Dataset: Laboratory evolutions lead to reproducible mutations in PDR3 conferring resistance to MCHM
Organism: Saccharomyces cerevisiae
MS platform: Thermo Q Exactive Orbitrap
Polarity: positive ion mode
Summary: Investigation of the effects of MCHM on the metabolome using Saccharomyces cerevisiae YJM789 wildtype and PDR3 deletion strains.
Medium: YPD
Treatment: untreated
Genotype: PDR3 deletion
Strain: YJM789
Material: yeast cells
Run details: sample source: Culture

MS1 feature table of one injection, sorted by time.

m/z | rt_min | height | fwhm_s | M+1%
376.183 | 2.10 | 1.4e6 | 4 | -
365.113 | 2.10 | 7.7e5 | 3 | -
592.784 | 2.10 | 6.1e5 | 3 | -
606.286 | 2.10 | 4.5e5 | 3 | -
441.738 | 2.10 | 4.2e5 | 3 | -
558.289 | 2.10 | 3.3e5 | 6 | -
260.053 | 2.10 | 2.6e5 | 8 | -
450.256 | 2.10 | 2.6e5 | 3 | -
275.258 | 2.10 | 1.2e5 | 26 | -
447.220 | 2.11 | 9.0e5 | 2 | 21
306.094 | 2.11 | 7.6e5 | 4 | -
501.231 | 2.11 | 5.4e5 | 4 | -
642.310 | 2.11 | 4.5e5 | 4 | 27
331.162 | 2.11 | 3.7e5 | 12 | -
550.119 | 2.11 | 3.4e5 | 3 | -
687.332 | 2.11 | 1.8e5 | 3 | -
381.188 | 2.11 | 1.0e5 | 6 | -
75.101 | 2.11 | 9.8e4 | 6 | -
180.087 | 2.12 | 2.0e6 | 5 | -
506.192 | 2.12 | 7.6e5 | 3 | -
249.072 | 2.12 | 7.2e5 | 4 | -
305.146 | 2.12 | 4.3e5 | 4 | -
333.141 | 2.12 | 4.3e5 | 5 | -
496.265 | 2.12 | 3.9e5 | 4 | 60
254.114 | 2.12 | 3.1e5 | 4 | -
387.188 | 2.12 | 2.2e5 | 3 | -
335.074 | 2.12 | 1.5e5 | 6 | -
173.079 | 2.12 | 1.1e5 | 10 | -
183.966 | 2.12 | 1.1e5 | 3 | -
141.066 | 2.12 | 9.1e4 | 7 | -
424.363 | 2.12 | 8.8e4 | 14 | -
437.194 | 2.12 | 8.4e4 | 6 | -
531.242 | 2.14 | 1.8e6 | 3 | -
315.167 | 2.14 | 1.3e6 | 3 | -
145.061 | 2.14 | 1.1e6 | 6 | -
487.252 | 2.14 | 1.1e6 | 4 | -
223.075 | 2.14 | 7.5e5 | 3 | -
487.215 | 2.14 | 6.6e5 | 5 | 21
299.172 | 2.14 | 6.2e5 | 3 | -
278.135 | 2.14 | 4.6e5 | 5 | -
474.220 | 2.14 | 4.4e5 | 3 | -
404.178 | 2.14 | 4.1e5 | 2 | -
217.082 | 2.14 | 3.3e5 | 4 | -
113.518 | 2.14 | 3.2e5 | 42 | -
377.167 | 2.14 | 3.2e5 | 3 | -
334.125 | 2.14 | 2.5e5 | 3 | -
345.141 | 2.14 | 2.2e5 | 5 | -
284.086 | 2.14 | 1.7e5 | 3 | -
256.176 | 2.14 | 1.5e5 | 26 | -
359.193 | 2.14 | 1.4e5 | 3 | -
337.314 | 2.14 | 1.2e5 | 22 | -
275.974 | 2.14 | 1.2e5 | 22 | -
302.155 | 2.14 | 1.0e5 | 3 | -
712.363 | 2.15 | 1.9e6 | 3 | 32
602.279 | 2.15 | 1.3e6 | 5 | -
603.282 | 2.15 | 1.2e6 | 4 | 24
705.321 | 2.15 | 1.0e6 | 3 | -
400.194 | 2.15 | 1.0e6 | 3 | -
285.167 | 2.15 | 9.5e5 | 3 | -
385.170 | 2.15 | 9.2e5 | 4 | -
734.345 | 2.15 | 6.3e5 | 3 | -
315.077 | 2.15 | 5.9e5 | 5 | 28
625.263 | 2.15 | 5.3e5 | 5 | 32
358.172 | 2.15 | 4.8e5 | 6 | -
193.089 | 2.15 | 3.6e5 | 3 | -
641.326 | 2.15 | 3.0e5 | 3 | -
360.188 | 2.15 | 2.2e5 | 6 | -
264.106 | 2.15 | 1.5e5 | 3 | -
629.147 | 2.15 | 1.4e5 | 4 | -
183.102 | 2.15 | 9.6e4 | 8 | -
624.260 | 2.15 | 8.7e4 | 3 | -
432.238 | 2.15 | 8.3e4 | 9 | -
97.065 | 2.15 | 7.5e4 | 18 | -
164.092 | 2.16 | 1.4e6 | 4 | -
579.245 | 2.16 | 1.3e6 | 3 | -
268.103 | 2.16 | 4.7e5 | 7 | -
422.250 | 2.16 | 3.6e5 | 3 | -
302.144 | 2.16 | 3.4e5 | 4 | -
129.055 | 2.16 | 2.1e5 | 10 | -
544.237 | 2.16 | 2.0e5 | 4 | -
350.156 | 2.16 | 1.9e5 | 3 | -
476.199 | 2.16 | 1.6e5 | 5 | -
612.074 | 2.16 | 1.0e5 | 4 | -
199.133 | 2.16 | 6.6e4 | 6 | -
613.295 | 2.18 | 1.5e6 | 3 | 36
266.124 | 2.18 | 1.4e6 | 3 | -
414.199 | 2.18 | 1.1e6 | 5 | -
600.781 | 2.18 | 1.1e6 | 3 | 57
220.082 | 2.18 | 1.0e6 | 6 | -
238.092 | 2.18 | 1.0e6 | 7 | -
187.072 | 2.18 | 8.4e5 | 3 | -
511.252 | 2.18 | 6.7e5 | 4 | -
83.072 | 2.18 | 5.1e5 | 8 | -
226.080 | 2.18 | 4.8e5 | 3 | -
319.125 | 2.18 | 4.8e5 | 6 | -
524.776 | 2.18 | 4.0e5 | 5 | 59
297.117 | 2.18 | 4.0e5 | 3 | -
344.156 | 2.18 | 3.0e5 | 3 | -
377.131 | 2.18 | 2.9e5 | 6 | -
97.040 | 2.18 | 2.2e5 | 62 | -
272.172 | 2.18 | 1.2e5 | 3 | -
385.293 | 2.18 | 8.8e4 | 5 | -
252.109 | 2.19 | 2.2e6 | 4 | 12
372.188 | 2.19 | 1.2e6 | 4 | -
626.315 | 2.19 | 5.6e5 | 3 | -
353.157 | 2.19 | 4.5e5 | 3 | -
507.219 | 2.19 | 3.9e5 | 5 | -
313.661 | 2.19 | 3.7e5 | 3 | -
744.354 | 2.19 | 3.5e5 | 3 | -
331.191 | 2.19 | 2.4e5 | 83 | -
295.114 | 2.19 | 2.2e5 | 10 | -
395.168 | 2.19 | 2.1e5 | 5 | -
268.176 | 2.19 | 2.0e5 | 28 | -
250.093 | 2.19 | 1.5e5 | 6 | -
462.220 | 2.19 | 1.2e5 | 4 | -
548.403 | 2.19 | 7.7e4 | 11 | -
91.007 | 2.19 | 7.2e4 | 8 | -
526.263 | 2.20 | 1.6e6 | 3 | 25
629.290 | 2.20 | 1.4e6 | 3 | 30
315.149 | 2.20 | 8.4e5 | 3 | -
257.161 | 2.20 | 7.5e5 | 4 | -
391.146 | 2.20 | 6.7e5 | 4 | -
319.162 | 2.20 | 6.6e5 | 3 | -
588.264 | 2.20 | 4.7e5 | 4 | -
83.072 | 2.20 | 3.8e5 | 11 | -
233.107 | 2.20 | 3.5e5 | 4 | -
226.119 | 2.20 | 3.4e5 | 4 | -
432.209 | 2.20 | 1.9e5 | 7 | -
296.098 | 2.20 | 1.8e5 | 14 | -
364.136 | 2.20 | 1.5e5 | 3 | -
173.056 | 2.22 | 1.4e6 | 3 | -
299.082 | 2.22 | 1.3e6 | 4 | -
429.210 | 2.22 | 7.4e5 | 4 | -
264.119 | 2.22 | 5.0e5 | 4 | -
613.152 | 2.22 | 3.4e5 | 4 | -
152.057 | 2.22 | 3.3e5 | 4 | -
487.233 | 2.22 | 2.0e5 | 6 | -
337.170 | 2.22 | 1.9e5 | 3 | -
435.173 | 2.22 | 1.6e5 | 4 | -
384.188 | 2.22 | 1.1e5 | 5 | -
202.119 | 2.23 | 2.1e6 | 3 | -
189.087 | 2.23 | 1.4e6 | 4 | -
504.262 | 2.23 | 1.1e6 | 3 | 55
519.205 | 2.23 | 1.0e6 | 4 | 18
332.157 | 2.23 | 8.3e5 | 4 | -
473.236 | 2.23 | 7.5e5 | 3 | -
535.237 | 2.23 | 7.3e5 | 3 | -
378.183 | 2.23 | 7.2e5 | 3 | -
336.141 | 2.23 | 5.7e5 | 3 | -
456.209 | 2.23 | 5.1e5 | 3 | -
713.347 | 2.23 | 5.0e5 | 3 | -
339.128 | 2.23 | 5.0e5 | 3 | -
501.231 | 2.23 | 3.2e5 | 3 | -
374.167 | 2.23 | 2.6e5 | 3 | -
560.294 | 2.23 | 2.2e5 | 3 | -
485.359 | 2.23 | 2.0e5 | 6 | -
357.177 | 2.23 | 1.3e5 | 3 | -
212.150 | 2.23 | 8.5e4 | 14 | -
122.097 | 2.23 | 8.1e4 | 14 | -
158.082 | 2.23 | 7.6e4 | 8 | -
578.261 | 2.24 | 1.1e6 | 3 | 22
305.146 | 2.24 | 5.1e5 | 3 | -
594.289 | 2.24 | 4.5e5 | 5 | -
618.274 | 2.24 | 3.5e5 | 3 | -
335.064 | 2.24 | 3.4e5 | 11 | -
697.315 | 2.24 | 3.1e5 | 3 | -
210.124 | 2.24 | 2.2e5 | 3 | -
612.299 | 2.24 | 1.7e5 | 4 | -
318.142 | 2.24 | 1.4e5 | 5 | -
130.522 | 2.24 | 1.3e5 | 26 | -
287.172 | 2.24 | 1.1e5 | 3 | -
109.524 | 2.24 | 8.9e4 | 14 | -
420.259 | 2.24 | 8.3e4 | 14 | -
64.018 | 2.24 | 6.0e4 | 5 | -
558.253 | 2.26 | 1.8e6 | 3 | 24
258.156 | 2.26 | 1.6e6 | 6 | 12
542.258 | 2.26 | 1.3e6 | 4 | 17
367.136 | 2.26 | 1.1e6 | 4 | 17
278.099 | 2.26 | 8.2e5 | 4 | -
492.194 | 2.26 | 7.1e5 | 3 | -
608.779 | 2.26 | 5.6e5 | 3 | -
503.210 | 2.26 | 4.2e5 | 5 | -
331.162 | 2.26 | 4.1e5 | 4 | -
260.125 | 2.26 | 3.1e5 | 3 | -
245.161 | 2.26 | 1.9e5 | 3 | -
309.130 | 2.26 | 1.8e5 | 5 | -
490.214 | 2.26 | 1.8e5 | 4 | -
129.582 | 2.26 | 1.7e5 | 6 | -
454.277 | 2.26 | 1.5e5 | 6 | -
255.145 | 2.26 | 1.1e5 | 10 | -
90.508 | 2.26 | 1.0e5 | 12 | -
138.996 | 2.26 | 8.3e4 | 9 | -
140.011 | 2.27 | 1.9e6 | 55 | -
261.120 | 2.27 | 1.7e6 | 3 | -
388.183 | 2.27 | 1.5e6 | 4 | 14
402.199 | 2.27 | 1.4e6 | 3 | -
532.773 | 2.27 | 1.1e6 | 3 | 58
458.188 | 2.27 | 4.1e5 | 3 | -
486.727 | 2.27 | 4.0e5 | 3 | -
349.136 | 2.27 | 3.6e5 | 5 | -
345.221 | 2.27 | 3.5e5 | 4 | -
600.262 | 2.27 | 3.3e5 | 4 | -
459.220 | 2.27 | 2.8e5 | 4 | -
415.194 | 2.27 | 2.7e5 | 6 | -
559.286 | 2.27 | 2.6e5 | 3 | 55
410.165 | 2.27 | 1.9e5 | 3 | -
338.058 | 2.27 | 1.4e5 | 9 | -
329.219 | 2.27 | 1.4e5 | 3 | -
171.006 | 2.27 | 1.1e5 | 22 | -
521.221 | 2.28 | 7.9e5 | 3 | -
599.279 | 2.28 | 6.3e5 | 3 | -
502.245 | 2.28 | 5.9e5 | 5 | 25
445.204 | 2.28 | 5.8e5 | 4 | 19
348.071 | 2.28 | 4.6e5 | 19 | -
277.140 | 2.28 | 4.4e5 | 7 | -
259.129 | 2.28 | 3.7e5 | 6 | -
83.072 | 2.28 | 3.3e5 | 5 | -
434.152 | 2.28 | 2.7e5 | 5 | -
596.230 | 2.28 | 2.5e5 | 3 | -
671.300 | 2.28 | 2.5e5 | 4 | -
523.215 | 2.28 | 2.5e5 | 3 | -
220.093 | 2.30 | 1.9e6 | 3 | -
669.321 | 2.30 | 8.7e5 | 3 | 31
303.130 | 2.30 | 7.5e5 | 3 | -
575.286 | 2.30 | 6.9e5 | 3 | 53
454.728 | 2.30 | 6.1e5 | 3 | -
329.193 | 2.30 | 5.9e5 | 4 | -
515.222 | 2.30 | 5.1e5 | 3 | -
291.130 | 2.30 | 2.9e5 | 10 | -
335.156 | 2.30 | 2.7e5 | 4 | -
586.280 | 2.30 | 2.6e5 | 6 | -
530.258 | 2.30 | 2.4e5 | 3 | -
529.226 | 2.30 | 2.0e5 | 3 | -
418.194 | 2.30 | 2.0e5 | 3 | -
572.267 | 2.30 | 1.8e5 | 3 | -
364.066 | 2.30 | 1.2e5 | 14 | -
330.060 | 2.30 | 8.1e4 | 5 | -
295.074 | 2.31 | 1.5e6 | 4 | 22
247.104 | 2.31 | 6.5e5 | 4 | -
305.110 | 2.31 | 6.3e5 | 5 | -
731.852 | 2.31 | 4.6e5 | 3 | 80
517.226 | 2.31 | 4.3e5 | 7 | -
742.843 | 2.31 | 3.3e5 | 3 | -
251.626 | 2.31 | 2.9e5 | 5 | -
604.258 | 2.31 | 2.3e5 | 3 | -
206.056 | 2.31 | 1.5e5 | 9 | -
240.171 | 2.31 | 1.1e5 | 3 | -
141.091 | 2.31 | 9.1e4 | 10 | -
183.102 | 2.31 | 8.0e4 | 7 | -
170.066 | 2.32 | 1.7e6 | 4 | -
568.273 | 2.32 | 1.6e6 | 4 | 32
696.332 | 2.32 | 1.6e6 | 3 | 34
348.670 | 2.32 | 1.5e6 | 3 | 33
573.252 | 2.32 | 1.2e6 | 3 | -
194.066 | 2.32 | 8.7e5 | 4 | -
404.178 | 2.32 | 6.4e5 | 3 | -
284.640 | 2.32 | 5.0e5 | 4 | -
287.077 | 2.32 | 4.8e5 | 3 | -
714.342 | 2.32 | 2.6e5 | 3 | -
392.186 | 2.32 | 2.2e5 | 2 | -
452.176 | 2.32 | 2.1e5 | 3 | -
393.144 | 2.34 | 1.2e6 | 3 | -
213.582 | 2.34 | 1.1e6 | 3 | -
136.062 | 2.34 | 8.3e5 | 5 | -
715.832 | 2.34 | 5.4e5 | 4 | 62
244.166 | 2.34 | 1.8e5 | 4 | -
252.171 | 2.34 | 1.8e5 | 3 | -
274.176 | 2.34 | 1.7e5 | 3 | -
112.051 | 2.34 | 1.6e5 | 22 | -
625.294 | 2.34 | 1.6e5 | 8 | -
663.258 | 2.34 | 1.2e5 | 3 | -
143.082 | 2.34 | 1.0e5 | 11 | -
276.181 | 2.34 | 9.0e4 | 4 | -
333.141 | 2.35 | 1.8e6 | 3 | -
162.076 | 2.35 | 1.8e6 | 5 | -
629.290 | 2.35 | 1.7e6 | 4 | 27
687.295 | 2.35 | 1.4e6 | 4 | 32
567.284 | 2.35 | 1.0e6 | 3 | 57
211.108 | 2.35 | 5.8e5 | 4 | -
689.274 | 2.35 | 4.9e5 | 4 | -
433.167 | 2.35 | 4.6e5 | 4 | -
490.179 | 2.35 | 4.4e5 | 3 | -
613.295 | 2.35 | 4.0e5 | 3 | -
542.257 | 2.35 | 4.0e5 | 3 | -
315.149 | 2.35 | 3.2e5 | 3 | -
326.052 | 2.35 | 2.8e5 | 6 | -
651.270 | 2.35 | 2.4e5 | 3 | -
271.632 | 2.35 | 2.1e5 | 3 | -
497.733 | 2.35 | 1.9e5 | 5 | -
616.258 | 2.35 | 1.9e5 | 5 | -
324.060 | 2.35 | 1.9e5 | 11 | -
110.017 | 2.35 | 1.1e5 | 22 | -
576.351 | 2.36 | 1.0e6 | 3 | 26
522.187 | 2.36 | 7.1e5 | 4 | -
288.679 | 2.36 | 6.8e5 | 4 | -
305.646 | 2.36 | 6.0e5 | 4 | 41
226.155 | 2.36 | 5.1e5 | 4 | -
560.232 | 2.36 | 3.5e5 | 4 | -
448.203 | 2.36 | 3.3e5 | 3 | -
632.266 | 2.36 | 2.9e5 | 3 | -
533.221 | 2.36 | 2.9e5 | 4 | -
387.199 | 2.36 | 2.8e5 | 3 | -
477.718 | 2.36 | 2.6e5 | 3 | -
277.115 | 2.36 | 2.5e5 | 3 | -
318.055 | 2.36 | 2.3e5 | 4 | -
376.146 | 2.36 | 2.0e5 | 3 | -
83.083 | 2.36 | 1.7e5 | 46 | -
367.190 | 2.36 | 1.6e5 | 3 | -
234.178 | 2.36 | 1.4e5 | 30 | -
181.074 | 2.36 | 1.4e5 | 3 | -
348.152 | 2.36 | 1.2e5 | 6 | -
397.220 | 2.36 | 7.3e4 | 6 | -
180.087 | 2.38 | 1.4e6 | 6 | -
640.295 | 2.38 | 1.3e6 | 3 | 69
238.155 | 2.38 | 8.9e5 | 3 | -
620.253 | 2.38 | 8.8e5 | 3 | -
652.300 | 2.38 | 7.8e5 | 3 | -
412.144 | 2.38 | 3.7e5 | 3 | -
590.242 | 2.38 | 2.2e5 | 3 | -
602.242 | 2.38 | 2.1e5 | 6 | -
252.663 | 2.38 | 1.9e5 | 3 | -
230.150 | 2.38 | 1.6e5 | 4 | -
216.627 | 2.38 | 1.1e5 | 4 | -
372.347 | 2.38 | 9.2e4 | 18 | -
399.193 | 2.39 | 1.1e6 | 4 | 33
453.720 | 2.39 | 1.0e6 | 3 | 42
139.575 | 2.39 | 8.2e5 | 4 | -
441.702 | 2.39 | 5.7e5 | 4 | -
321.141 | 2.39 | 5.4e5 | 3 | -
662.275 | 2.39 | 4.8e5 | 4 | -
213.124 | 2.39 | 3.2e5 | 3 | -
249.674 | 2.39 | 2.2e5 | 5 | -
63.045 | 2.39 | 1.2e5 | 34 | -
318.130 | 2.39 | 1.1e5 | 3 | -
128.144 | 2.39 | 1.0e5 | 9 | -
382.245 | 2.39 | 7.6e4 | 3 | -
122.072 | 2.40 | 1.5e6 | 2 | -
394.194 | 2.40 | 8.3e5 | 2 | -
547.269 | 2.40 | 7.3e5 | 3 | -
135.582 | 2.40 | 6.1e5 | 3 | -
319.645 | 2.40 | 5.4e5 | 3 | -
448.168 | 2.40 | 5.2e5 | 3 | -
610.781 | 2.40 | 3.9e5 | 3 | -
219.134 | 2.40 | 3.7e5 | 4 | -
115.069 | 2.40 | 3.6e5 | 4 | -
217.155 | 2.40 | 1.9e5 | 3 | -
431.189 | 2.40 | 1.8e5 | 5 | -
240.098 | 2.40 | 1.0e5 | 3 | -
143.034 | 2.40 | 8.5e4 | 12 | -
136.076 | 2.40 | 8.4e4 | 4 | -
287.077 | 2.42 | 1.1e6 | 4 | -
212.140 | 2.42 | 1.1e6 | 4 | -
336.229 | 2.42 | 9.7e5 | 3 | -
402.199 | 2.42 | 6.5e5 | 3 | -
434.196 | 2.42 | 6.3e5 | 4 | -
469.715 | 2.42 | 6.2e5 | 4 | 60
243.091 | 2.42 | 5.9e5 | 3 | -
342.156 | 2.42 | 5.1e5 | 3 | -
235.671 | 2.42 | 5.1e5 | 5 | 30
197.092 | 2.42 | 4.9e5 | 4 | -
558.253 | 2.42 | 4.4e5 | 3 | -
191.626 | 2.42 | 3.5e5 | 5 | -
102.079 | 2.42 | 3.1e5 | 3 | -
171.582 | 2.42 | 2.8e5 | 4 | -
586.272 | 2.42 | 2.5e5 | 3 | -
224.988 | 2.42 | 2.4e5 | 6 | -
178.991 | 2.42 | 1.7e5 | 6 | -
401.287 | 2.42 | 1.3e5 | 4 | -
183.989 | 2.42 | 1.2e5 | 26 | -
83.064 | 2.43 | 1.2e6 | 10 | -
505.731 | 2.43 | 5.7e5 | 2 | 38
168.082 | 2.43 | 5.6e5 | 3 | -
173.202 | 2.43 | 4.8e5 | 8 | -
61.042 | 2.43 | 4.7e5 | 3 | -
83.065 | 2.43 | 4.5e5 | 10 | -
201.148 | 2.43 | 4.3e5 | 4 | -
261.037 | 2.43 | 3.8e5 | 18 | -
335.156 | 2.43 | 3.3e5 | 3 | -
182.962 | 2.43 | 1.9e5 | 6 | -
201.991 | 2.43 | 1.8e5 | 26 | -
138.495 | 2.43 | 1.7e5 | 25 | -
68.994 | 2.43 | 1.6e5 | 22 | -
61.034 | 2.43 | 1.5e5 | 26 | -
375.238 | 2.43 | 1.3e5 | 10 | -
403.232 | 2.43 | 9.3e4 | 13 | -
124.544 | 2.43 | 8.6e4 | 5 | -
182.093 | 2.44 | 2.0e6 | 3 | -
447.184 | 2.44 | 1.7e6 | 3 | -
279.128 | 2.44 | 1.4e6 | 4 | -
247.140 | 2.44 | 1.1e6 | 4 | -
170.093 | 2.44 | 1.0e6 | 5 | -
152.071 | 2.44 | 4.7e5 | 4 | -
239.114 | 2.44 | 3.8e5 | 2 | -
243.027 | 2.44 | 3.4e5 | 39 | -
373.281 | 2.44 | 3.1e5 | 3 | -
245.125 | 2.44 | 3.0e5 | 3 | -
242.666 | 2.44 | 3.0e5 | 4 | -
229.658 | 2.44 | 2.7e5 | 5 | -
392.185 | 2.44 | 2.6e5 | 3 | -
234.957 | 2.44 | 2.2e5 | 26 | -
